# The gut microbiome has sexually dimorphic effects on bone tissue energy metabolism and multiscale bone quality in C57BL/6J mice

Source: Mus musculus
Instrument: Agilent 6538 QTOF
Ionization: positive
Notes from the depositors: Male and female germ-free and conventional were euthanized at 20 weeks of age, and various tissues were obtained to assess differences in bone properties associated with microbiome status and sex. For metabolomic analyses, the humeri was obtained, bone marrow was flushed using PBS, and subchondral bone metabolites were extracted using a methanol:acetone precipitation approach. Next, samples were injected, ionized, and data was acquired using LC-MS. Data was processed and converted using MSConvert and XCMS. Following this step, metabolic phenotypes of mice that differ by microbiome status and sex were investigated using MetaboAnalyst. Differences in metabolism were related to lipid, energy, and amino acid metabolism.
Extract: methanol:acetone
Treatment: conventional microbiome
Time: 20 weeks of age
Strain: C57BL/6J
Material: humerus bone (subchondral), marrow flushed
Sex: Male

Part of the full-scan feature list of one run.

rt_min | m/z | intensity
22.16 | 116.102 | 1.9e3
22.18 | 192.155 | 7.9e3
22.18 | 124.446 | 3.2e3
22.18 | 133.072 | 2.9e3
22.18 | 158.066 | 2.7e3
22.18 | 165.922 | 2.3e3
22.18 | 114.088 | 1.6e3
22.18 | 333.156 | 1.3e3
22.18 | 125.165 | 1.2e3
22.18 | 124.788 | 1.1e3
22.20 | 174.143 | 4.2e3
22.20 | 124.439 | 3.5e3
22.20 | 124.633 | 2.0e3
22.20 | 124.625 | 1.9e3
22.20 | 318.884 | 1.5e3
22.23 | 338.337 | 2.7e3
22.23 | 215.083 | 2.5e3
22.23 | 231.053 | 2.0e3
22.23 | 189.134 | 1.7e3
22.23 | 124.699 | 1.5e3
22.23 | 223.878 | 1.4e3
22.25 | 437.183 | 8.1e3
22.25 | 175.118 | 3.6e3
22.27 | 215.119 | 2.3e3
22.27 | 233.906 | 2.2e3
22.30 | 289.155 | 2.5e3
22.32 | 262.129 | 1.8e3
22.32 | 453.164 | 1.7e3
22.34 | 305.154 | 5.5e3
22.34 | 162.992 | 3.7e3
22.34 | 245.095 | 2.7e3
22.36 | 184.883 | 7.7e3
22.36 | 175.030 | 2.9e3
22.36 | 175.952 | 2.9e3
22.36 | 213.139 | 2.3e3
22.36 | 349.176 | 2.1e3
22.36 | 284.907 | 2.0e3
22.39 | 522.586 | 2.5e3
22.39 | 369.252 | 1.4e3
22.41 | 551.624 | 2.6e3
22.41 | 259.108 | 2.5e3
22.43 | 438.194 | 2.3e3
22.45 | 198.125 | 5.0e3
22.45 | 217.077 | 2.4e3
22.45 | 124.287 | 2.4e3
22.48 | 124.380 | 2.3e3
22.48 | 641.833 | 1.9e3
22.50 | 550.620 | 5.8e3
22.50 | 336.925 | 5.5e3
22.50 | 447.901 | 3.8e3
22.50 | 420.875 | 3.7e3
22.50 | 146.978 | 3.6e3
22.50 | 289.119 | 2.8e3
22.50 | 379.913 | 2.6e3
22.50 | 311.923 | 2.6e3
22.50 | 227.158 | 2.3e3
22.50 | 369.880 | 2.0e3
22.52 | 296.289 | 2.2e3
22.52 | 213.144 | 2.1e3
22.52 | 252.871 | 1.9e3
22.52 | 705.573 | 1.8e3
22.52 | 106.955 | 1.8e3
22.55 | 437.190 | 6.9e3
22.55 | 104.958 | 3.9e3
22.55 | 437.867 | 2.9e3
22.55 | 522.586 | 2.8e3
22.55 | 489.882 | 2.3e3
22.55 | 262.129 | 1.6e3
22.57 | 162.996 | 2.8e3
22.57 | 282.277 | 2.2e3
22.57 | 777.799 | 2.2e3
22.59 | 362.924 | 8.8e3
22.59 | 133.956 | 2.6e3
22.59 | 312.033 | 1.7e3
22.59 | 104.012 | 1.7e3
22.61 | 625.854 | 3.2e3
22.61 | 379.907 | 3.1e3
22.64 | 573.840 | 2.4e3
22.64 | 761.829 | 1.8e3
22.66 | 583.873 | 2.8e3
22.66 | 268.257 | 2.0e3
22.68 | 515.882 | 2.8e3
22.68 | 259.108 | 2.5e3
22.68 | 709.819 | 2.5e3
22.70 | 116.102 | 3.2e3
22.70 | 719.843 | 2.9e3
22.70 | 651.855 | 2.5e3
22.70 | 705.573 | 2.0e3
22.73 | 218.915 | 7.7e3
22.73 | 556.856 | 4.5e3
22.73 | 744.839 | 4.0e3
22.73 | 787.831 | 2.9e3
22.73 | 557.874 | 2.6e3
22.73 | 855.818 | 2.5e3
22.73 | 693.843 | 2.4e3
22.73 | 354.886 | 2.2e3
22.73 | 421.896 | 2.1e3
22.75 | 404.905 | 6.0e3
22.77 | 702.859 | 5.2e3
22.77 | 109.081 | 2.1e3
22.79 | 854.813 | 2.2e3
22.79 | 682.794 | 1.8e3
22.82 | 336.918 | 7.7e3
22.84 | 573.840 | 2.0e3
22.86 | 447.901 | 3.3e3
22.86 | 215.119 | 2.2e3
22.86 | 641.825 | 2.1e3
22.86 | 124.229 | 1.8e3
22.89 | 709.819 | 2.5e3
22.91 | 437.190 | 3.8e3
22.93 | 420.875 | 6.5e3
22.93 | 104.954 | 3.4e3
22.93 | 845.790 | 1.9e3
22.95 | 352.890 | 6.0e3
22.95 | 162.996 | 4.5e3
22.95 | 750.783 | 2.2e3
22.95 | 818.770 | 1.8e3
22.98 | 625.854 | 2.3e3
23.00 | 217.103 | 8.5e3
23.00 | 404.912 | 5.3e3
23.00 | 923.804 | 2.3e3
23.00 | 379.913 | 2.1e3
23.00 | 268.257 | 1.7e3
23.02 | 284.907 | 2.5e3
23.02 | 354.892 | 1.8e3
23.09 | 404.905 | 5.8e3
23.09 | 139.104 | 4.9e3
23.11 | 217.097 | 8.4e3
23.11 | 598.842 | 3.4e3
23.11 | 146.978 | 3.0e3
23.11 | 474.934 | 2.3e3
23.11 | 1110.778 | 1.6e3
23.14 | 420.882 | 7.5e3
23.14 | 368.417 | 2.5e3
23.14 | 133.956 | 2.5e3
23.14 | 666.822 | 2.4e3
23.14 | 786.826 | 2.2e3
23.16 | 608.866 | 9.0e3
23.16 | 762.809 | 2.4e3
23.16 | 227.158 | 2.4e3
23.18 | 422.875 | 3.1e3
23.18 | 116.102 | 3.0e3
23.18 | 120.078 | 2.4e3
23.18 | 254.244 | 1.9e3
23.20 | 1032.760 | 2.2e3
23.20 | 169.168 | 1.8e3
23.23 | 336.918 | 6.7e3
23.23 | 139.100 | 5.7e3
23.23 | 556.856 | 5.1e3
23.23 | 734.802 | 2.1e3
23.25 | 540.878 | 7.1e3
23.25 | 420.875 | 6.7e3
23.25 | 830.796 | 1.8e3
23.27 | 676.854 | 6.1e3
23.27 | 488.867 | 5.5e3
23.27 | 744.839 | 4.4e3
23.27 | 828.802 | 4.4e3
23.27 | 128.140 | 2.3e3
23.27 | 626.838 | 2.2e3
23.27 | 870.777 | 1.8e3
23.29 | 760.812 | 6.1e3
23.29 | 692.827 | 5.9e3
23.29 | 490.861 | 2.1e3
23.29 | 1178.759 | 2.0e3
23.32 | 472.898 | 6.3e3
23.34 | 133.956 | 2.6e3
23.34 | 1016.785 | 1.8e3
23.36 | 624.837 | 5.3e3
23.36 | 896.785 | 3.5e3
23.36 | 938.766 | 1.8e3
23.36 | 991.788 | 1.6e3
23.39 | 694.824 | 2.7e3
23.39 | 558.852 | 2.1e3
23.41 | 964.773 | 2.7e3
23.41 | 1110.771 | 2.5e3
23.41 | 284.907 | 2.4e3
23.41 | 1100.746 | 2.3e3
23.41 | 854.815 | 2.0e3
23.43 | 139.117 | 5.1e3
23.43 | 812.830 | 2.7e3
23.43 | 948.804 | 2.0e3
23.45 | 786.826 | 1.8e3
23.50 | 269.985 | 2.6e3
23.50 | 268.257 | 2.2e3
23.50 | 771.845 | 1.9e3
23.50 | 626.838 | 1.9e3
23.52 | 305.148 | 4.4e3
23.52 | 349.176 | 2.3e3
23.52 | 1246.749 | 1.7e3
23.54 | 880.816 | 2.1e3
23.54 | 215.119 | 1.6e3
23.57 | 437.190 | 2.7e3
23.57 | 169.168 | 1.6e3
23.59 | 854.813 | 1.9e3
23.61 | 126.969 | 3.0e3
23.61 | 1110.774 | 2.3e3
23.63 | 139.104 | 3.8e3
23.66 | 245.095 | 2.6e3
23.66 | 215.139 | 1.8e3
23.68 | 200.945 | 8.1e3
